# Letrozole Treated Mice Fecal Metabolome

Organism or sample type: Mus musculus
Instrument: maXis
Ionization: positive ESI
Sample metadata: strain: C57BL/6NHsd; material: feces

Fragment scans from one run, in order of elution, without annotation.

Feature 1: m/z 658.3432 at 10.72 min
high (> 25 %): m/z 115.0514	117.0684	175.1012	233.1362	389.1898	419.1920	447.2246	453.2191	621.3269	658.3392

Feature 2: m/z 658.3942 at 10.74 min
mid (5–25 %): m/z 291.1951	389.2175	503.2738
high (> 25 %): m/z 117.0766	157.1061	175.1159	233.1519	361.1872	447.2510	658.3868

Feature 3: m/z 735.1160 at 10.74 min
mid (5–25 %): m/z 651.3777	709.4131
high (> 25 %): m/z 115.0610	117.0779	157.1061	175.1146	233.1512	291.1890	347.1705	447.2564

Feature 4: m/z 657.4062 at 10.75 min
high (> 25 %): m/z 115.0618	117.0770	157.1073	175.1150	233.1519	419.2307	447.2578	505.2923	621.3703	651.3815

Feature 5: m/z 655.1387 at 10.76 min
mid (5–25 %): m/z 115.0714	117.0874	157.1194	175.1296	233.1721	339.1066	477.3000	505.3357
high (> 25 %): m/z 337.1023	338.1053

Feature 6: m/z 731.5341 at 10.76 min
mid (5–25 %): m/z 115.0729	226.9469	253.1617	291.2177	695.4561
high (> 25 %): m/z 117.0883	157.1195	175.1279	233.1707	283.1712

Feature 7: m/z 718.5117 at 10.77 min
mid (5–25 %): m/z 99.0750	157.1208	215.1592	493.2947
high (> 25 %): m/z 115.0707	117.0875	175.1299	233.1724	291.2130	521.3321

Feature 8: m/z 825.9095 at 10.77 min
mid (5–25 %): m/z 99.0745	177.1069	215.1600	337.0996	825.9062
high (> 25 %): m/z 117.0883	157.1179	175.1292	233.1725	291.2137

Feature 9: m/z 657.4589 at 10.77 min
high (> 25 %): m/z 117.0870	175.1294	233.1725	291.2164	389.2499	419.2587	447.2869	505.3338	535.3411	621.4195

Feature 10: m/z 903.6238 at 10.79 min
high (> 25 %): m/z 175.1296	215.1420	244.1611	505.3308	737.5007	900.1410	900.6451	901.1480	901.6512	903.6185

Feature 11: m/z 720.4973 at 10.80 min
high (> 25 %): m/z 117.0871	157.1166	175.1306	186.1203	233.1719	337.0996	438.2729	477.2988	621.4206	695.4596

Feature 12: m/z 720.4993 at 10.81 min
high (> 25 %): m/z 99.0755	115.0717	117.0869	157.1195	175.1284	233.1697	291.2136	349.2541	496.8413	535.3438

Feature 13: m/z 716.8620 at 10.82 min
mid (5–25 %): m/z 621.4185	695.4561
high (> 25 %): m/z 115.0709	117.0868	133.0822	157.1160	175.1294	186.1210	233.1697	349.2542

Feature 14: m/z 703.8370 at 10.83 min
mid (5–25 %): m/z 115.0689	117.0857	157.1155	175.1306	226.9506	233.1722	291.2194	366.1329	681.4453
high (> 25 %): m/z 365.1340

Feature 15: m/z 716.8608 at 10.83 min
mid (5–25 %): m/z 99.0757	133.0803	205.1433	252.1647	291.2124
high (> 25 %): m/z 115.0696	117.0869	157.1191	175.1292	233.1739

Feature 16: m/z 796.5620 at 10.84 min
high (> 25 %): m/z 115.0751	117.0869	157.1184	175.1310	233.1739	291.2166	349.2608	365.1341	505.3335	737.5033

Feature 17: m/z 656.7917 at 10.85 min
high (> 25 %): m/z 115.0723	117.0873	157.1176	175.1297	233.1729	337.1018	339.1068	419.2616	447.2886	651.4277

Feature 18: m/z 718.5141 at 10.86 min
mid (5–25 %): m/z 291.2155
high (> 25 %): m/z 115.0697	117.0864	133.0808	157.1203	175.1300	186.1191	215.1609	233.1712	349.2564

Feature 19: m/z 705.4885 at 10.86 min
low (≤ 5 %): m/z 115.0731	147.0957	201.1292	226.9532
mid (5–25 %): m/z 117.0882	157.1205	175.1276	233.1739	366.1371
high (> 25 %): m/z 365.1351

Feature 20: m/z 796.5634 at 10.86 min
mid (5–25 %): m/z 349.2581
high (> 25 %): m/z 99.0750	115.0710	117.0872	157.1200	175.1303	233.1729	273.1841	365.1313	407.3016

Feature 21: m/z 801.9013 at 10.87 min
high (> 25 %): m/z 115.0719	117.0868	175.1302	226.9456	233.1723	234.1762	447.2888	563.3802	799.5344	799.8654

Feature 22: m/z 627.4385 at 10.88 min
mid (5–25 %): m/z 389.2569	448.2943
high (> 25 %): m/z 117.0876	175.1298	233.1728	447.2922	505.3284	563.3733	621.4201	625.4796

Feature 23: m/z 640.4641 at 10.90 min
high (> 25 %): m/z 117.0869	157.1182	175.1297	233.1713	389.2500	433.2752	447.2911	491.3184	505.3357	621.4166

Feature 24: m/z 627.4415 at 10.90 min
high (> 25 %): m/z 115.0710	117.0886	157.1169	175.1294	233.1732	389.2523	447.2920	505.3390	563.3768	625.4744

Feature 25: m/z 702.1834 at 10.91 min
high (> 25 %): m/z 115.0701	117.0850	157.1177	175.1293	177.1057	233.1709	291.2132	447.2911	449.2754	477.3087

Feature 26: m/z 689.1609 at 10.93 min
mid (5–25 %): m/z 115.0724	216.9231	234.1771
high (> 25 %): m/z 117.0845	157.1183	159.1293	175.1296	233.1702	389.2463	679.4445

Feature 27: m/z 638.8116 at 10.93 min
high (> 25 %): m/z 117.0867	157.1181	175.1279	186.1213	233.1728	291.2132	389.2532	431.2702	447.2920	563.3750

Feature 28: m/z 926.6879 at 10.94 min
mid (5–25 %): m/z 117.0875	291.2192	503.3153	923.0190
high (> 25 %): m/z 157.1190	175.1291	215.1505	233.1705	621.4181	926.6931

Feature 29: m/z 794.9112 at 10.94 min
mid (5–25 %): m/z 115.0722	133.0801	349.2567	465.3504	737.5143
high (> 25 %): m/z 117.0872	157.1189	175.1296	233.1730	291.2173

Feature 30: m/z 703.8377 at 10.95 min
mid (5–25 %): m/z 157.1206	186.1203	195.1180	291.2136	505.3376	679.4542
high (> 25 %): m/z 117.0874	175.1296	233.1723	365.1352

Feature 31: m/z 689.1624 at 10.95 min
high (> 25 %): m/z 99.0760	101.0916	115.0697	117.0861	157.1181	175.1298	233.1724	291.2157	405.2448	637.4075

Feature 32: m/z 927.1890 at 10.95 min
high (> 25 %): m/z 117.0856	157.1197	175.1297	215.1399	233.1718	244.1608	270.7018	291.2160	505.3335	927.1864

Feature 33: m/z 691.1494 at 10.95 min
high (> 25 %): m/z 115.0717	117.0865	157.1173	175.1300	215.1629	233.1716	291.2161	563.3734	651.4332	679.4545

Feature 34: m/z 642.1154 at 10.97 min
high (> 25 %): m/z 117.0864	175.1291	186.1188	233.1758	447.2885	491.3179	505.3344	549.3578	607.4029	621.4177

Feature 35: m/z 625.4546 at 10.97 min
high (> 25 %): m/z 117.0872	175.1299	233.1702	291.2124	389.2494	447.2899	505.3341	563.3771	621.4174	623.4628

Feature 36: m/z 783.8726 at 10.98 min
high (> 25 %): m/z 99.0767	117.0869	157.1165	175.1294	233.1714	235.1605	291.2104	407.2898	739.4796	782.2171

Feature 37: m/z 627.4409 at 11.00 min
high (> 25 %): m/z 117.0868	175.1285	233.1732	389.2484	438.2902	447.2923	505.3331	563.3792	621.4181	625.4785

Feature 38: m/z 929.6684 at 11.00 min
mid (5–25 %): m/z 215.1415	927.6945
high (> 25 %): m/z 117.0875	157.1187	175.1283	273.1957	291.2163	926.6938	927.1873	929.6649

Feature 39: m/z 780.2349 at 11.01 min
mid (5–25 %): m/z 349.2582	371.2216	405.2451
high (> 25 %): m/z 115.0710	117.0862	157.1183	175.1312	215.1612	233.1734	291.2137

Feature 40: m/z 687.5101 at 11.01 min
mid (5–25 %): m/z 433.2764	461.2928	521.3293
high (> 25 %): m/z 115.0710	117.0879	157.1190	175.1287	233.1731	447.2878	505.3438

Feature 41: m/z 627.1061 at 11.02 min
high (> 25 %): m/z 117.0869	175.1284	186.1207	233.1741	389.2523	447.2900	505.3340	563.3762	621.4180	625.4785

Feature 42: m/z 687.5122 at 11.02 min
high (> 25 %): m/z 115.0713	117.0865	157.1198	175.1312	233.1718	273.1885	291.2144	477.3079	505.3375	679.4620

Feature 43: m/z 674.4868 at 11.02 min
mid (5–25 %): m/z 157.1199	215.1409	226.9504	233.1719	447.2948	477.3017
high (> 25 %): m/z 117.0885	175.1296	337.1042	365.1347

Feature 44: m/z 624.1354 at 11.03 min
high (> 25 %): m/z 117.0855	157.1196	175.1294	233.1716	291.2150	389.2472	447.2943	505.3349	563.3758	621.4243

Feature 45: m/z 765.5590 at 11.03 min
mid (5–25 %): m/z 338.1044	369.2496
high (> 25 %): m/z 115.0724	117.0883	157.1182	175.1281	233.1719	291.2148	333.1881	337.1040

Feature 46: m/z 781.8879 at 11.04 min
high (> 25 %): m/z 99.0751	115.0714	117.0856	133.0831	157.1194	175.1300	176.1315	215.1644	233.1709	291.2180

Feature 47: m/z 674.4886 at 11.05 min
mid (5–25 %): m/z 226.9515	447.2935
high (> 25 %): m/z 115.0708	117.0886	157.1173	175.1298	233.1741	337.1043	365.1343	621.4170

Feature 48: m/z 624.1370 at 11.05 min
high (> 25 %): m/z 115.0708	117.0874	157.1203	175.1294	233.1738	389.2534	447.2895	505.3344	563.3801	621.4233

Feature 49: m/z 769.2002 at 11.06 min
mid (5–25 %): m/z 435.2545	637.4196
high (> 25 %): m/z 115.0706	117.0871	157.1195	175.1295	233.1742	291.2153	362.9186	769.1984

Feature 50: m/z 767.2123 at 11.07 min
high (> 25 %): m/z 99.0784	117.0880	157.1191	159.1350	175.1299	226.9491	233.1718	291.2111	349.2548	362.9227

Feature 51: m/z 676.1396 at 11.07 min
low (≤ 5 %): m/z 117.0887	157.1176	175.1315	226.9474	338.1068	505.3391
mid (5–25 %): m/z 233.1715	366.1372
high (> 25 %): m/z 337.1036	365.1340

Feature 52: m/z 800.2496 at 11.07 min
high (> 25 %): m/z 115.0709	117.0880	157.1191	175.1292	186.1189	233.1715	244.1632	447.2942	621.4221	795.5423

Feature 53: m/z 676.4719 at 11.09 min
low (≤ 5 %): m/z 117.0868	157.1183	233.1697	477.3021	593.3884
mid (5–25 %): m/z 175.1295	338.1059	366.1355
high (> 25 %): m/z 337.1018	365.1331

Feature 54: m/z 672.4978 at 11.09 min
high (> 25 %): m/z 115.0697	117.0862	157.1176	175.1287	186.1210	233.1713	419.2568	447.2844	505.3262	621.4146

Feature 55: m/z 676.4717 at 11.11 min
low (≤ 5 %): m/z 117.0869	175.1293	226.9504	233.1734	338.1061	419.2598	447.2871
mid (5–25 %): m/z 366.1375
high (> 25 %): m/z 337.1015	365.1330

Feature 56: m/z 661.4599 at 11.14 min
mid (5–25 %): m/z 549.3549
high (> 25 %): m/z 99.0753	117.0868	157.1180	175.1298	233.1717	255.1543	380.2411	390.2523	621.4174

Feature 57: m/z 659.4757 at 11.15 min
mid (5–25 %): m/z 87.0378	89.0525	137.1018	465.2780
high (> 25 %): m/z 115.0723	117.0866	157.1234	175.1291	233.1733	433.2732

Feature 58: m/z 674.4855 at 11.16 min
mid (5–25 %): m/z 157.1184	186.1224	291.2141	505.3313	563.3747
high (> 25 %): m/z 117.0863	175.1289	233.1724	337.1023	365.1341

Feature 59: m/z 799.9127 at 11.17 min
high (> 25 %): m/z 117.0879	157.1213	175.1274	233.1700	389.2469	505.3312	563.3761	679.4587	737.4987	795.5487

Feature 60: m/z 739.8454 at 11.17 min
mid (5–25 %): m/z 159.1365
high (> 25 %): m/z 101.0913	117.0859	157.1188	175.1284	215.1640	233.1717	234.1744	291.2124	679.4546

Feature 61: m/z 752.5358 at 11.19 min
mid (5–25 %): m/z 417.2637	433.2750
high (> 25 %): m/z 99.0760	115.0705	117.0871	157.1182	175.1295	215.1546	233.1724	291.2151

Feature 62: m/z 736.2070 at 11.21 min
mid (5–25 %): m/z 176.1357	234.1727	430.9147
high (> 25 %): m/z 115.0717	117.0890	157.1212	175.1299	233.1731	291.2136	447.2890

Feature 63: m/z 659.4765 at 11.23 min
high (> 25 %): m/z 117.0865	118.0893	157.1175	175.1319	233.1719	291.2116	389.2494	447.2951	505.3342	549.3570

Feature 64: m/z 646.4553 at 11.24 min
mid (5–25 %): m/z 115.0727	117.0869	175.1329	233.1718	331.2164	447.2963	505.3264	621.4160	643.4800
high (> 25 %): m/z 337.1016

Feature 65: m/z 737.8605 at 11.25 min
mid (5–25 %): m/z 99.0746	158.1242	176.1334	447.2884
high (> 25 %): m/z 115.0709	117.0875	157.1185	175.1296	233.1737	291.2118

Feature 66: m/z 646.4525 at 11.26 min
mid (5–25 %): m/z 115.0718	117.0859	175.1308	233.1740	389.2498	447.2905	505.3371	563.3710	621.4143
high (> 25 %): m/z 337.1026

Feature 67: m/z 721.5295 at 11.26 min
mid (5–25 %): m/z 115.0721	215.1563	337.1037	447.2943	463.2879
high (> 25 %): m/z 87.0380	117.0879	157.1193	175.1274	233.1703

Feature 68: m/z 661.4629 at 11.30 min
high (> 25 %): m/z 117.0863	157.1183	175.1284	233.1716	375.2344	389.2496	433.2721	447.2939	491.3148	505.3360

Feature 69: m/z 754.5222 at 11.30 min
high (> 25 %): m/z 117.0878	157.1190	175.1312	233.1728	234.1746	291.2147	447.2910	621.4190	622.4299	754.5253

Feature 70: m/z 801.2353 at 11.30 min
high (> 25 %): m/z 87.0390	115.0738	117.0877	157.1188	175.1296	215.1392	233.1733	291.2150	505.3330	737.5079

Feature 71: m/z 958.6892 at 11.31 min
high (> 25 %): m/z 117.0865	175.1306	186.1256	233.1723	273.1860	291.2160	367.2635	956.2106	956.6942	958.6897

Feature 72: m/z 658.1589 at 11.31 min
high (> 25 %): m/z 115.0704	117.0867	157.1197	175.1308	233.1724	389.2475	433.2739	447.2929	607.3942	621.4210

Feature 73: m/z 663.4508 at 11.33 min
mid (5–25 %): m/z 375.2349	389.2527	409.2664	505.3291
high (> 25 %): m/z 117.0874	175.1283	233.1727	563.3740	621.4178	663.4493

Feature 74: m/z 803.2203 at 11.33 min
high (> 25 %): m/z 115.0703	117.0863	157.1183	175.1293	215.1444	233.1680	291.2134	313.1960	621.4184	803.2261

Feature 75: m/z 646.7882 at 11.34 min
mid (5–25 %): m/z 117.0865	175.1296	186.1190	233.1714	389.2486	447.2899	505.3363	563.3745	621.4163
high (> 25 %): m/z 337.1030

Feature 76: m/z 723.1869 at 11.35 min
mid (5–25 %): m/z 186.1219	389.2552
high (> 25 %): m/z 99.0771	115.0710	117.0869	157.1195	175.1305	233.1718	291.2149	563.3724

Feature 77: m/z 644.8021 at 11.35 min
high (> 25 %): m/z 117.0870	175.1295	186.1212	233.1717	389.2492	447.2957	448.2999	505.3361	563.3787	621.4183

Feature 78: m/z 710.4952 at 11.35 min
low (≤ 5 %): m/z 117.0862	291.2159	349.2583	417.2703	695.4600
mid (5–25 %): m/z 157.1171	175.1278	233.1747
high (> 25 %): m/z 365.1356	366.1378

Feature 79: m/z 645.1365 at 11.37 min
high (> 25 %): m/z 117.0870	175.1297	186.1208	233.1727	291.2146	389.2500	447.2917	505.3344	563.3743	621.4168

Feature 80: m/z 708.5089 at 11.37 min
low (≤ 5 %): m/z 133.0820	367.1404
mid (5–25 %): m/z 117.0876	157.1189	175.1290	226.9468	233.1718	291.2160	366.1371
high (> 25 %): m/z 365.1341

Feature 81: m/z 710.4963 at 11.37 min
low (≤ 5 %): m/z 291.2162
mid (5–25 %): m/z 115.0718	117.0874	157.1180	175.1298	186.1206	194.1175	233.1710
high (> 25 %): m/z 365.1346	366.1397

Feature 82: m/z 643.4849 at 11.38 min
high (> 25 %): m/z 117.0857	157.1191	175.1298	233.1722	291.2144	389.2516	447.2917	505.3338	563.3810	621.4189

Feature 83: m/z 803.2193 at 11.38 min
high (> 25 %): m/z 117.0865	157.1167	175.1285	226.9505	233.1707	679.4614	800.8878	801.2269	801.5593	803.2167

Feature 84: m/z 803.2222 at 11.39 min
high (> 25 %): m/z 99.0767	115.0709	117.0870	157.1183	175.1340	186.1219	215.1616	233.1724	291.2163	803.2131

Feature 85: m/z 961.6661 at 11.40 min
high (> 25 %): m/z 175.1272	233.1703	389.2495	679.4839	737.4927	958.1887	958.6928	959.1826	959.6778	961.6566

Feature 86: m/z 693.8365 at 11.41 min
high (> 25 %): m/z 115.0722	117.0866	157.1205	175.1288	197.1114	206.1351	233.1713	291.2149	447.2946	621.4190

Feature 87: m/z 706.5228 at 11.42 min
low (≤ 5 %): m/z 99.0748	115.0706	215.1617	405.2421
mid (5–25 %): m/z 117.0881	157.1202	175.1291	233.1720	366.1364
high (> 25 %): m/z 365.1343

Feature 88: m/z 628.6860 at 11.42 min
high (> 25 %): m/z 117.0896	175.1315	218.9144	233.1750	291.2191	354.8919	365.1373	433.2760	518.3423	625.4840

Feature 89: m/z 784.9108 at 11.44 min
mid (5–25 %): m/z 101.0971	215.1601	349.2600	726.4860
high (> 25 %): m/z 117.0878	133.0845	157.1167	175.1319	233.1730	337.1007

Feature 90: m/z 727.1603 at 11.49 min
high (> 25 %): m/z 117.0880	157.1162	175.1292	215.1433	233.1728	273.1926	391.2299	439.7829	679.4588	727.1554

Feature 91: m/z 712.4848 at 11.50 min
high (> 25 %): m/z 115.0710	117.0863	133.0829	157.1216	175.1283	233.1751	291.2122	366.1390	533.3480	712.4835

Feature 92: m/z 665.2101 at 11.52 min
mid (5–25 %): m/z 117.0909	157.1214	233.1707	291.2144	447.2859
high (> 25 %): m/z 226.9486	337.1043	662.7829	663.1182	663.4418

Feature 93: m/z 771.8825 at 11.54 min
high (> 25 %): m/z 115.0688	117.0856	133.0829	157.1204	175.1273	226.9516	233.1735	291.2140	430.9139	498.9010

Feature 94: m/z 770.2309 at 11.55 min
mid (5–25 %): m/z 389.2480
high (> 25 %): m/z 115.0726	117.0844	157.1183	175.1315	226.9501	233.1720	349.2597	362.9272	430.9093

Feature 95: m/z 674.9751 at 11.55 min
low (≤ 5 %): m/z 118.0905	291.2152	365.0926	505.3253
mid (5–25 %): m/z 117.0865	175.1302	226.9484	233.1723
high (> 25 %): m/z 337.1023	365.1349

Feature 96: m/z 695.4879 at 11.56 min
high (> 25 %): m/z 117.0869	157.1188	175.1300	197.1107	233.1721	291.2150	419.2580	505.3326	621.4185	651.4252

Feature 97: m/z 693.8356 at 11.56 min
high (> 25 %): m/z 117.0878	157.1182	175.1310	215.1407	233.1721	291.2155	389.2532	447.2927	505.3326	621.4198

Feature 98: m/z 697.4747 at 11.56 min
high (> 25 %): m/z 117.0883	157.1203	175.1301	215.1612	233.1713	419.2619	447.2928	482.3169	621.4209	697.4687

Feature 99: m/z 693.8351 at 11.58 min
high (> 25 %): m/z 115.0708	117.0872	157.1195	175.1307	233.1724	291.2148	419.2596	621.4164	651.4312	679.4638

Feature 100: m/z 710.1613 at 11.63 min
mid (5–25 %): m/z 117.0862	157.1190	175.1307	233.1723	244.1604	447.2938	505.3326	695.4529
high (> 25 %): m/z 365.1334	366.1382

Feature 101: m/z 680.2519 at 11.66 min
low (≤ 5 %): m/z 117.0863	367.1412	563.3732	621.4138
mid (5–25 %): m/z 338.1022	366.1373
high (> 25 %): m/z 337.1025	365.1337

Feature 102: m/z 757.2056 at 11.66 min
high (> 25 %): m/z 115.0714	117.0858	157.1193	175.1299	233.1749	255.1560	349.2561	420.8831	445.2305	709.4644

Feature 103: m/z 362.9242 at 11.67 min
mid (5–25 %): m/z 90.9711	105.0559	106.0952	107.0382	134.1233	163.1081
high (> 25 %): m/z 105.0283	106.0338	163.0725

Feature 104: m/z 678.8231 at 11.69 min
low (≤ 5 %): m/z 117.0845	157.1183	175.1312	233.1722	367.1395	563.3751
mid (5–25 %): m/z 338.1043	366.1365
high (> 25 %): m/z 337.1022	365.1339

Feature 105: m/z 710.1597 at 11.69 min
low (≤ 5 %): m/z 115.0713	175.1301	186.1176	679.4604
mid (5–25 %): m/z 117.0858	157.1165	233.1723	621.4201
high (> 25 %): m/z 365.1337	366.1383

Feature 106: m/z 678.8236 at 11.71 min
low (≤ 5 %): m/z 117.0864	175.1299	186.1196	233.1704	367.1370	505.3327
mid (5–25 %): m/z 338.1056	366.1371
high (> 25 %): m/z 337.1026	365.1337

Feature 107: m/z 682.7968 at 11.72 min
low (≤ 5 %): m/z 117.0880	389.2508
mid (5–25 %): m/z 233.1709	338.1030	339.1106	367.1422	682.7992
high (> 25 %): m/z 337.1024	365.1343	366.1380

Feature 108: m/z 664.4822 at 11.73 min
high (> 25 %): m/z 117.0866	157.1172	175.1307	226.9503	233.1710	291.2158	389.2499	447.2953	505.3365	563.3788

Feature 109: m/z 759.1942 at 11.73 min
high (> 25 %): m/z 99.0762	117.0880	157.1176	175.1298	215.1422	233.1712	291.2177	445.2292	447.2917	679.4661

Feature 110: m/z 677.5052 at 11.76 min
low (≤ 5 %): m/z 175.1302	233.1711	367.1395	433.2726	621.4136
mid (5–25 %): m/z 117.0870	338.1067	366.1375
high (> 25 %): m/z 337.1021	365.1337

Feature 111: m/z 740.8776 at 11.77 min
mid (5–25 %): m/z 115.0696	133.0789	449.2726	521.3284	563.3748	679.4609
high (> 25 %): m/z 117.0873	157.1190	175.1284	233.1703

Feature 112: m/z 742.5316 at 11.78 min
high (> 25 %): m/z 115.0691	117.0869	157.1199	175.1294	233.1726	291.2092	447.2921	505.3341	679.4521	695.4597

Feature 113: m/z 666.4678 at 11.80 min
high (> 25 %): m/z 117.0877	157.1181	175.1288	233.1722	389.2489	447.2921	496.3208	505.3368	563.3745	621.4162

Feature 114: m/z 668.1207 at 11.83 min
high (> 25 %): m/z 175.1302	233.1720	389.2506	447.2935	448.2943	467.3051	505.3366	563.3738	621.4177	668.1205

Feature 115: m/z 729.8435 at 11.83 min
mid (5–25 %): m/z 302.2063
high (> 25 %): m/z 115.0709	117.0876	133.0797	157.1172	175.1306	233.1705	291.2170	447.2867	621.4367

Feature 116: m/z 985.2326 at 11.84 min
high (> 25 %): m/z 117.0888	157.1180	175.1286	206.1337	233.1776	273.1854	331.2266	389.2643	407.2989	985.2401

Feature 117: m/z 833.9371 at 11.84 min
mid (5–25 %): m/z 159.1364	215.1615	226.9486
high (> 25 %): m/z 99.0785	115.0720	117.0850	157.1191	175.1311	233.1715	291.2187

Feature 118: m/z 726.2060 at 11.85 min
high (> 25 %): m/z 115.0711	117.0863	157.1209	175.1279	233.1707	407.2979	463.2824	505.3264	679.4580	695.4417
